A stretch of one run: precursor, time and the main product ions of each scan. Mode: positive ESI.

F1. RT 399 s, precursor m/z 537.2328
70.0645=4.8
476.2086=9.8
507.1874=11.4
521.2036=9.2
537.2342=100.0

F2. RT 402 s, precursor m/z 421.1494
298.1339=10.9
327.1334=6.5
328.1404=2.9
329.1482=2.6
345.1436=3.7
356.1309=9.9
357.1372=2.8
358.1460=2.1
373.1373=1.3
374.1414=11.7
375.1490=2.8
376.1550=1.9
385.1290=19.5
386.1330=1.4
402.1364=1.4
403.1397=29.9
404.1421=2.1
421.1495=100.0

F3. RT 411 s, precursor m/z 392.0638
272.0867=3.7
273.0438=3.8
288.0677=6.3
317.0652=15.1
319.9134=5.6
330.0348=7.2
331.0411=38.9
332.0508=9.4
334.9377=3.7
345.0567=29.9
346.0658=14.8
349.9613=6.7
367.9729=5.0
390.1370=5.6
392.0648=100.0

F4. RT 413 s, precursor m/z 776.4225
70.0641=12.0
86.0954=5.6
101.0704=4.7
169.1327=4.7
197.1288=5.5
229.1552=5.3
230.1141=16.8
245.1135=100.0
246.1162=12.8
296.1972=11.4
331.1609=12.3
395.2666=4.1
455.2676=4.0
583.3231=10.7
626.3519=4.5
725.4177=33.0
726.4210=12.1
776.4235=46.2

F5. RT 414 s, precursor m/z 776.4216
70.0641=9.4
86.0959=3.5
101.0699=5.1
197.1298=4.1
230.1135=15.0
245.1132=100.0
246.1172=11.6
296.1963=10.2
331.1626=8.6
342.1814=6.0
395.2645=5.3
455.2679=5.0
583.3226=8.9
584.3248=4.0
626.3502=6.5
725.4188=36.0
726.4230=12.7
776.4231=42.9

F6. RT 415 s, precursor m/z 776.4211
70.0639=17.1
86.0955=5.1
101.0712=4.8
197.1276=5.2
215.1393=4.7
229.1541=6.4
230.1129=18.4
244.1266=5.2
245.1137=100.0
246.1161=14.1
296.1970=8.1
331.1617=8.9
342.1818=6.6
355.1611=4.6
583.3206=8.4
725.4172=36.9
726.4200=12.7
776.4229=43.9

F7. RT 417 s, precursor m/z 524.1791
70.0640=5.6
86.0947=2.7
181.0856=48.4
182.0899=4.5
232.0970=10.4
261.0644=11.2
309.0511=14.5
324.0753=93.3
325.0763=8.6
326.0711=5.3
524.1799=100.0

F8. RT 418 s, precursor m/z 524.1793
70.0643=2.8
181.0852=57.5
182.0898=4.8
200.0709=2.0
201.0777=2.6
232.0965=11.7
261.0659=11.1
309.0523=16.4
323.0758=2.4
324.0754=100.0
325.0786=11.0
326.0719=6.3
492.1551=2.8
524.1797=98.3

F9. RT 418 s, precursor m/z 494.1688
70.0639=11.5
136.0751=5.1
400.1609=10.3
464.1233=33.9
478.1393=7.7
479.1455=11.6
494.1703=100.0

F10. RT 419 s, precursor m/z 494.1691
70.0644=13.5
72.0794=4.2
136.0746=4.3
400.1613=14.2
464.1227=27.8
478.1396=10.2
479.1449=10.5
494.1697=100.0

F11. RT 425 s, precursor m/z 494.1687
70.0644=1.8
400.1613=11.5
401.1628=1.5
416.1574=1.8
418.1194=5.3
433.1426=2.9
436.1287=4.5
448.1272=2.3
449.1015=2.1
450.1428=2.0
460.1283=3.5
464.1237=35.1
465.1271=5.7
466.1232=1.9
478.1383=11.1
479.1458=11.8
480.1472=2.5
494.1695=100.0

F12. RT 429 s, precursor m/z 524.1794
181.0855=49.3
182.0889=4.3
201.0781=2.2
232.0966=9.7
261.0648=11.4
309.0521=18.2
310.0568=2.2
323.0724=2.8
324.0759=100.0
325.0779=9.9
326.0726=5.8
464.1236=2.1
478.1392=2.0
479.1460=2.8
492.1546=4.2
494.1361=2.3
524.1799=75.8

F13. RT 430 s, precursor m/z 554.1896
70.0643=10.9
181.0858=100.0
182.0894=9.4
229.1543=6.2
232.0968=14.5
237.0166=5.1
244.1288=5.4
291.0768=11.7
306.0838=15.0
354.0865=52.4
355.0895=6.2
522.1656=7.8
554.1906=96.2

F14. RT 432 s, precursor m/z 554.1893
70.0642=9.4
86.0963=3.6
181.0862=100.0
182.0896=8.4
229.1536=6.4
230.1140=8.2
232.0982=12.6
291.0756=15.3
306.0828=15.6
354.0874=55.3
355.0909=7.8
522.1647=8.4
554.1908=92.8

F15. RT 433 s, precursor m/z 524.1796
181.0857=64.4
182.0888=4.4
201.0783=2.8
232.0967=10.6
261.0648=11.5
309.0522=14.4
310.0565=2.4
323.0732=3.1
324.0760=100.0
325.0772=10.2
326.0719=5.4
464.1237=2.1
479.1475=2.2
492.1546=3.5
494.1375=3.3
524.1799=83.0

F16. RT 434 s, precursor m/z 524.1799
70.0638=2.9
154.1223=4.2
171.1485=2.2
181.0852=59.0
182.0894=5.7
201.0788=2.9
232.0964=9.4
261.0646=11.0
309.0513=13.1
323.0714=2.3
324.0753=100.0
325.0780=8.8
326.0714=4.5
341.2419=2.1
492.1534=3.2
524.1789=90.0

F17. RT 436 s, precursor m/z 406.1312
283.1153=35.7
312.1134=20.8
313.0897=6.5
341.1118=32.7
359.1217=13.4
370.1081=10.0
388.1198=14.9
406.1302=100.0

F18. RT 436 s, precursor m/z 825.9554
70.0644=14.1
197.1280=10.4
199.1066=11.1
227.1024=37.6
229.1172=10.6
230.1121=24.0
244.1300=12.3
247.1280=8.2
296.1956=18.2
331.1608=13.8
342.1813=8.9
344.1815=100.0
345.1837=17.5
538.1410=10.8
583.3254=14.7
725.4167=59.3
726.4185=20.2
825.9550=87.0

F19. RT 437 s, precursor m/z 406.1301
70.0640=4.7
283.1155=39.2
284.1201=4.5
298.1035=4.4
312.1142=24.6
313.0890=12.3
341.1127=34.5
342.1189=4.0
359.1216=12.6
370.1113=8.8
388.1206=16.9
406.1308=100.0

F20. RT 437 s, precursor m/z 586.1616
70.0643=6.9
120.0793=2.3
181.0852=32.6
182.0892=2.8
230.0809=2.9
232.0960=7.4
245.1125=5.0
291.0224=5.3
354.0315=16.1
368.0467=9.8
522.1104=32.2
523.1131=6.4
524.1066=4.9
538.1071=3.2
554.1370=17.9
555.1378=4.4
571.1411=7.1
586.1619=100.0

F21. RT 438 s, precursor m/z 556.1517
181.0854=98.0
182.0893=10.6
205.0445=6.4
232.0963=14.6
268.0302=8.4
291.0760=11.1
291.1450=18.1
306.0829=14.2
354.0867=39.6
370.0640=33.7
447.1797=8.4
465.1359=10.8
479.1512=21.2
480.1591=32.3
481.1593=6.3
527.1558=8.7
554.1910=41.8
556.1525=100.0

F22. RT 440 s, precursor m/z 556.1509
181.0857=57.3
182.0887=5.9
232.0967=9.1
268.0305=5.6
291.1454=13.7
307.0527=6.8
354.0869=13.8
370.0638=36.2
433.1637=5.4
447.1800=8.1
465.1357=13.1
479.1516=21.0
480.1588=35.7
481.1601=6.8
527.1547=9.0
538.1429=5.6
554.1907=15.1
556.1524=100.0

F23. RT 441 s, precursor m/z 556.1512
181.0857=36.5
182.0890=3.6
232.0970=6.1
268.0310=3.3
291.1452=8.9
307.0524=5.9
370.0636=35.0
371.0662=3.9
433.1642=5.6
447.1794=8.5
465.1357=14.5
479.1516=22.9
480.1584=36.8
481.1602=6.8
527.1555=9.1
538.1425=5.3
554.1907=3.7
556.1523=100.0

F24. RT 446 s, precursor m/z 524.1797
70.0644=3.0
181.0857=73.2
182.0893=8.1
200.0708=3.1
201.0768=2.2
232.0967=11.6
261.0649=10.5
309.0529=12.5
324.0759=100.0
325.0787=11.0
326.0721=6.5
492.1563=4.5
524.1800=91.0

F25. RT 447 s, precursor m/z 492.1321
70.0640=3.3
229.1531=4.3
369.1164=2.6
398.1147=14.1
427.1128=20.6
444.1203=3.2
445.1243=34.1
446.1288=6.1
474.1245=10.8
492.1323=100.0

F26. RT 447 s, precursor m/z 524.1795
181.0859=73.1
182.0899=8.6
232.0959=9.1
261.0641=9.1
309.0522=11.6
324.0764=100.0
325.0806=6.5
326.0733=5.3
492.1546=4.8
524.1799=96.7

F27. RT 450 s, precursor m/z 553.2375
70.0640=24.6
155.0810=5.7
181.0860=19.8
183.1479=7.9
213.0866=7.6
217.1341=5.6
230.1130=100.0
231.1163=10.6
232.0964=5.3
245.1272=6.5
268.0304=19.8
291.1444=11.7
337.2209=6.5
370.0646=10.3
480.1586=10.4
527.1537=8.2
538.1439=6.5
551.1377=5.9

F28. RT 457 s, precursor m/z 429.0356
70.0650=4.8
130.0490=7.4
199.0385=6.0
200.0467=5.5
201.0544=5.1
232.0181=10.3
247.0436=9.2
248.0502=100.0
249.0523=7.2
275.0375=10.7

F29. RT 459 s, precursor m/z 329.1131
225.1121=3.6
253.1067=94.5
254.1101=100.0
255.1130=8.5
264.0944=10.0
282.0342=3.8
282.1037=12.2
311.1036=41.5
312.1037=4.3
329.1132=86.1

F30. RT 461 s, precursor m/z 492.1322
70.0642=1.4
229.1545=1.3
369.1181=1.5
398.1153=9.9
399.1189=1.4
416.1279=1.6
426.1098=1.4
427.1140=26.1
428.1168=4.4
444.1210=2.6
445.1241=52.2
446.1278=7.5
447.1238=2.0
456.1120=3.8
473.1198=1.2
474.1222=16.4
475.1231=1.9
492.1328=100.0

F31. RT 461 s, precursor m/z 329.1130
253.1062=85.1
254.1095=86.4
264.0956=8.9
282.0348=7.9
282.1040=8.2
299.9904=11.4
311.1024=42.3
329.1137=100.0

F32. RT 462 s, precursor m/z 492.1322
369.1163=1.8
398.1152=9.2
399.1198=2.0
416.1266=1.7
426.1112=1.5
427.1132=27.3
428.1164=4.5
429.1137=1.4
444.1205=3.2
445.1239=53.1
446.1275=8.9
447.1249=2.3
456.1123=4.2
474.1220=18.3
475.1227=2.5
492.1323=100.0

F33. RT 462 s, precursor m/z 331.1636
253.0368=6.1
253.1060=8.2
254.1094=10.6
270.9930=3.6
282.0348=6.8
299.9904=14.5
311.1014=5.7
315.0135=2.7
329.1145=6.9
331.1640=100.0

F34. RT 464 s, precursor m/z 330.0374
253.0358=30.5
253.1066=14.8
254.1109=22.0
270.9934=10.7
282.0357=26.8
299.9912=47.9
301.0392=5.8
311.1021=8.6
314.0083=9.6
315.0145=10.8
330.0379=100.0

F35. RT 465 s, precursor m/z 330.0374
253.0363=25.7
253.1064=9.9
254.1096=5.8
268.0191=5.3
270.9932=15.3
282.0345=21.7
299.9915=43.5
314.0064=6.1
315.0146=8.5
330.0381=100.0

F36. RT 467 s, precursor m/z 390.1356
297.0786=7.0
298.0848=4.7
314.1295=4.9
315.0729=7.3
326.0608=4.8
343.0673=2.4
343.1284=7.2
344.0725=32.7
344.1353=9.8
345.1429=2.8
361.1396=3.0
372.1263=5.8
373.0697=18.4
390.1358=100.0

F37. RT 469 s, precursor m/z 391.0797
267.0697=4.2
269.0852=7.1
296.0692=7.8
297.0774=16.5
298.0849=11.8
314.1320=5.3
315.0747=25.2
326.0620=14.7
343.0717=7.5
343.1279=9.3
344.0724=100.0
344.1351=10.2
345.0724=6.5
346.0690=6.2
372.1250=8.9
373.0692=36.3
389.1324=4.6
391.0806=78.0

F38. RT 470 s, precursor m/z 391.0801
269.0836=6.6
296.0698=8.2
297.0768=20.1
298.0851=10.7
315.0734=24.0
326.0629=11.1
343.0690=5.3
343.1274=8.4
344.0714=83.0
344.1360=8.8
372.1293=7.5
373.0702=38.0
391.0805=100.0

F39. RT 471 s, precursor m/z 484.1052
349.0861=4.2
391.0925=34.2
392.0956=8.1
419.0871=15.5
420.0916=16.2
437.0980=21.4
438.1017=26.5
439.1031=5.0
484.1066=100.0

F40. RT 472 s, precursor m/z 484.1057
70.0647=2.9
349.0885=4.8
362.0930=2.6
363.0963=3.8
390.0873=3.5
391.0924=56.5
392.0937=10.8
393.0934=3.8
419.0881=19.5
420.0912=23.1
421.0912=4.2
437.0981=26.6
438.1013=32.1
439.1024=7.0
466.0964=3.1
484.1063=100.0

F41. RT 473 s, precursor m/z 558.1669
123.0660=11.1
181.0859=8.5
205.0445=45.5
219.0192=21.2
220.0278=7.6
234.0428=37.3
237.0161=6.7
253.0069=14.4
261.0983=4.3
268.0304=48.8
270.0276=3.8
291.1449=100.0
292.1479=13.9
293.1580=3.6
304.1470=4.0
538.1407=3.9
556.1520=32.7
558.1671=76.8

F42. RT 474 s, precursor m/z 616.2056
105.0331=21.3
123.0666=7.9
181.0851=3.6
201.0265=2.5
230.1152=2.2
248.0221=52.1
249.0243=2.2
250.0180=3.8
278.0659=9.5
279.0739=19.5
280.0766=2.0
291.1452=100.0
292.1487=12.7
326.0693=33.4
327.0721=3.6
428.1030=2.1
614.1913=6.7
616.2051=51.8

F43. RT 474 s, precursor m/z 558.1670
123.0662=10.4
181.0856=5.9
205.0446=55.0
219.0194=22.4
220.0267=6.5
221.0357=6.4
234.0425=46.1
237.0174=8.2
253.0071=19.8
261.0986=4.3
268.0309=51.8
270.0267=4.0
275.1135=3.6
291.1451=100.0
292.1479=11.7
304.1475=4.7
556.1524=25.1
558.1674=63.3

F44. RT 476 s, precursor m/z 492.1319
70.0642=1.2
229.1536=1.5
355.1059=5.1
369.1188=5.2
397.1110=4.7
398.1156=53.6
399.1176=7.0
426.1101=2.7
427.1140=35.5
428.1171=5.7
444.1204=3.1
445.1249=50.7
446.1267=7.2
447.1242=3.1
474.1212=2.5
492.1328=100.0

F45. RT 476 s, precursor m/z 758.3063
70.0640=14.1
136.0755=7.0
205.0451=13.2
219.0193=2.4
220.0272=2.6
221.0356=2.3
229.1547=100.0
230.1576=10.2
234.0426=17.0
235.1446=7.1
253.0076=3.8
263.1395=2.2
268.0307=74.3
269.0311=4.0
270.0271=6.3
491.2873=9.0
530.1611=4.3
758.3084=50.3

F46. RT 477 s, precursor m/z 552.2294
70.0640=31.9
181.0863=8.0
199.0246=10.3
213.0879=9.6
227.0184=9.5
230.1136=100.0
231.1159=16.2
237.0172=60.9
261.0072=21.8
291.1452=30.1
335.0727=37.6
476.1224=12.1
508.0977=14.6
538.1420=53.2
550.1324=23.8

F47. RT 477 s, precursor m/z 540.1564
446.1498=4.6
458.1662=1.9
464.1060=7.5
478.1213=1.5
479.1282=1.8
482.1141=2.7
492.1540=12.6
493.1566=2.5
494.1177=1.4
496.1326=1.6
506.1158=2.5
510.1104=25.7
511.1141=4.2
512.1085=2.6
524.1254=8.1
525.1329=3.5
526.1298=1.3
540.1570=100.0

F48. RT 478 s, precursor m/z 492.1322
70.0639=2.9
355.1044=4.4
398.1172=42.4
399.1152=5.1
427.1147=29.7
445.1247=40.4
446.1251=6.3
492.1331=100.0

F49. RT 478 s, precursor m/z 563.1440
70.0638=3.6
181.0857=97.3
182.0889=10.0
201.0781=2.8
232.0974=15.4
300.0288=13.9
315.0378=2.4
332.9945=5.0
348.0182=4.5
363.0401=73.1
364.0436=12.0
365.0377=8.0
531.1187=10.6
532.1260=2.6
563.1437=100.0

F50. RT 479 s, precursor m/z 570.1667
181.0858=66.2
182.0894=6.8
201.0782=2.2
232.0968=13.8
307.0530=14.9
322.0606=3.0
340.0173=4.7
355.0406=3.4
369.0608=2.2
370.0641=76.7
371.0656=9.4
372.0604=7.7
508.0962=2.4
524.1273=3.1
538.1432=13.1
539.1465=2.6
540.1262=3.8
570.1690=100.0

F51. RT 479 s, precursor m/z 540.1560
446.1508=4.4
458.1666=1.6
464.1063=8.2
476.1230=1.3
479.1305=1.7
480.1018=1.4
482.1182=2.5
492.1548=13.3
493.1576=2.2
494.1204=1.4
496.1337=2.3
506.1169=1.9
510.1119=23.2
511.1136=4.3
512.1087=1.9
524.1277=7.7
525.1353=3.3
540.1576=100.0

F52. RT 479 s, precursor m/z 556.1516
181.0861=2.2
208.0187=2.3
237.0170=10.5
291.1453=3.1
362.1457=4.2
418.1446=2.3
433.1632=2.7
447.1264=5.1
462.1609=3.4
476.1227=6.7
477.1212=2.8
479.0995=5.0
494.1320=4.4
508.0960=11.6
509.1001=2.5
538.1412=11.0
539.1466=2.3
556.1528=100.0

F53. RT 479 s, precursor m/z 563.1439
148.0514=2.0
181.0857=91.7
182.0893=8.9
201.0776=2.8
232.0969=14.1
300.0297=14.2
301.0313=2.2
315.0380=2.8
332.9930=3.8
348.0173=3.0
363.0403=78.0
364.0445=13.9
365.0379=8.3
531.1188=10.0
532.1217=2.8
533.1025=3.5
563.1446=100.0

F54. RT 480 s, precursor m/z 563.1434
181.0854=92.1
182.0886=8.0
201.0780=2.8
232.0959=13.5
233.0996=2.3
300.0292=15.9
301.0291=2.4
315.0363=2.6
332.9926=4.3
348.0162=2.8
363.0396=75.7
364.0423=12.0
365.0363=7.1
517.1032=2.3
531.1184=10.2
532.1223=2.3
533.0998=2.7
563.1436=100.0

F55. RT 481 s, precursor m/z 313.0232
160.0158=9.5
161.0217=7.3
175.0386=12.4
189.0136=12.5
192.9955=7.8
206.9699=32.2
208.0184=41.5
218.0121=13.0
221.9925=22.5
235.9684=27.0
237.0163=76.0
249.9860=10.4
250.9909=66.9
266.0143=54.0
279.9902=20.9
295.0133=100.0
297.0101=9.0
313.0231=7.2

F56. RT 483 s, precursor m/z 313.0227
88.0199=4.9
160.0148=12.4
175.0394=12.3
189.0125=14.4
206.9703=32.0
208.0183=45.8
218.0112=10.9
221.9934=18.4
235.9687=25.4
237.0173=85.9
249.9852=11.5
250.9918=65.1
265.0189=6.7
266.0154=56.9
268.0139=6.5
279.9906=23.8
295.0135=100.0
297.0113=7.7

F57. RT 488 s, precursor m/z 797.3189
70.0640=10.1
120.0806=5.0
127.0868=11.8
155.0814=25.1
156.0835=2.2
183.1494=3.5
205.0441=5.8
229.1543=100.0
230.1578=10.8
234.0423=7.4
268.0301=31.4
270.0272=3.1
274.1566=2.5
284.1383=5.3
302.1494=3.8
376.2232=2.4
530.2990=5.7
797.3173=51.4

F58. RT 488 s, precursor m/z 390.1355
285.1319=3.9
313.1224=1.9
314.1288=11.2
328.1104=3.9
342.1215=3.3
343.1277=44.7
344.1338=5.1
345.1428=4.3
371.1215=3.1
372.1255=52.2
373.1283=3.1
390.1355=100.0

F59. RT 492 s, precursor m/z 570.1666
181.0856=96.6
182.0894=9.1
201.0778=2.9
232.0965=17.4
307.0526=18.6
322.0604=3.9
340.0168=6.2
355.0397=4.1
369.0609=2.6
370.0635=100.0
371.0654=11.1
372.0597=8.7
508.0959=2.4
524.1268=2.8
538.1422=12.1
539.1448=2.7
540.1257=3.8
570.1677=97.7

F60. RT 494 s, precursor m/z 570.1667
181.0859=100.0
182.0895=9.2
201.0777=2.9
232.0973=16.8
307.0532=17.6
322.0614=3.5
340.0176=5.3
355.0404=3.6
369.0604=2.6
370.0641=92.8
371.0660=9.7
372.0603=8.2
524.1264=2.1
538.1430=10.3
539.1472=2.2
540.1284=3.4
570.1685=89.8

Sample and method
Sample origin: Burkholderia cenocepacia
Acquired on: impact II
Strain: J2315
Genotype: wild type
Extract: C18 SPE
Medium: M9 minimal medium
Method: positive mode, impact II
Data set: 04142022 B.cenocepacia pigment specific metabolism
